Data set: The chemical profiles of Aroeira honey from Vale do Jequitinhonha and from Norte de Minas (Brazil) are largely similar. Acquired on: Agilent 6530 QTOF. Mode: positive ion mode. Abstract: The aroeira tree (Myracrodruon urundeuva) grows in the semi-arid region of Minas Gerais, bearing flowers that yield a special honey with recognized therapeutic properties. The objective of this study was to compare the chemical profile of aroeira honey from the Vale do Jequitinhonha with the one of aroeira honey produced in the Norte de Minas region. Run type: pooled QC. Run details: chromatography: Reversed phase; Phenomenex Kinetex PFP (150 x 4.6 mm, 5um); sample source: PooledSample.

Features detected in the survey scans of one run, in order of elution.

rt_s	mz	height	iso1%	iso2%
675	244.939	1.9e3	-	-
675	123.078	1.5e3	-	-
675	352.093	1.1e3	-	-
675	299.139	2.8e3	-	-
675	313.170	1.5e3	-	-
675	265.141	1.5e3	-	-
675	239.087	1.2e3	-	-
676	247.129	2.8e3	-	-
676	135.042	2.8e3	-	-
676	118.914	1.8e3	-	-
676	231.146	1.2e3	-	-
676	118.064	3.2e3	-	-
676	118.917	1.7e3	-	-
676	363.111	1.3e3	-	-
676	110.067	1.1e3	-	-
677	241.941	2.4e3	-	-
677	139.110	2.4e3	-	-
677	403.190	1.1e3	-	-
677	144.043	2.5e3	-	-
677	239.125	2.3e3	-	-
677	253.103	1.3e3	-	-
677	144.098	1.1e3	-	-
677	335.139	1.1e3	-	-
678	245.077	1.6e3	-	-
678	391.169	1.1e3	-	-
678	195.095	1.5e3	-	-
678	167.033	1.4e3	-	-
678	217.105	1.3e3	-	-
678	186.148	1.3e3	-	-
679	109.100	4.5e3	-	-
679	111.086	1.2e3	-	-
679	254.077	2.5e3	-	-
679	179.065	1.1e3	-	-
679	201.119	1.1e3	-	-
680	267.116	4.1e3	-	-
680	446.170	2.1e3	-	-
680	153.126	1.9e3	-	-
680	211.129	1.9e3	-	-
680	299.109	1.4e3	-	-
680	144.079	1.1e3	-	-
680	227.128	2.0e3	-	-
680	265.021	1.9e3	-	-
680	307.114	1.7e3	-	-
680	268.063	1.1e3	-	-
680	158.994	1.1e3	-	-
681	477.821	1.3e3	-	-
681	277.068	1.3e3	-	-
681	144.175	1.2e3	-	-
681	149.094	1.1e3	-	-
681	249.106	1.1e3	-	-
681	401.206	4.4e3	34	-
681	271.150	2.1e3	-	-
681	369.147	1.1e3	-	-
681	221.114	1.1e3	-	-
682	195.061	1.7e3	-	-
682	308.089	1.4e3	-	-
682	207.029	1.1e3	-	-
682	343.143	1.5e3	-	-
682	111.041	1.3e3	-	-
683	362.190	3.6e3	36	-
683	701.390	1.8e3	-	-
683	159.082	1.6e3	-	-
683	311.141	1.6e3	-	-
684	420.198	3.1e3	-	-
684	363.110	1.7e3	-	-
684	109.062	1.6e3	-	-
684	211.061	1.5e3	-	-
684	277.097	1.5e3	-	-
684	107.047	1.3e3	-	-
684	281.040	1.1e3	-	-
684	429.150	1.1e3	-	-
684	311.079	1.1e3	-	-
684	349.098	3.8e3	-	-
684	108.054	3.0e3	-	-
684	393.295	2.7e3	-	-
684	177.990	2.5e3	-	-
684	160.988	2.4e3	-	-
684	151.108	2.2e3	-	-
684	186.040	2.0e3	-	-
684	369.059	1.8e3	-	-
684	223.024	1.4e3	-	-
684	209.113	1.4e3	-	-
684	347.168	1.4e3	-	-
684	194.994	1.3e3	-	-
684	349.157	1.2e3	-	-
684	421.207	1.1e3	-	-
684	364.115	1.1e3	-	-
685	248.074	4.3e3	-	-
685	394.187	3.9e3	-	-
685	264.050	3.6e3	-	-
685	385.078	3.5e3	-	-
685	193.013	3.3e3	-	-
685	302.992	3.3e3	-	-
685	178.997	3.1e3	-	-
685	265.035	3.0e3	-	-
685	439.051	2.5e3	-	-
685	163.003	2.5e3	-	-
685	389.118	2.2e3	-	-
685	221.064	2.1e3	-	-
685	249.069	2.1e3	-	-
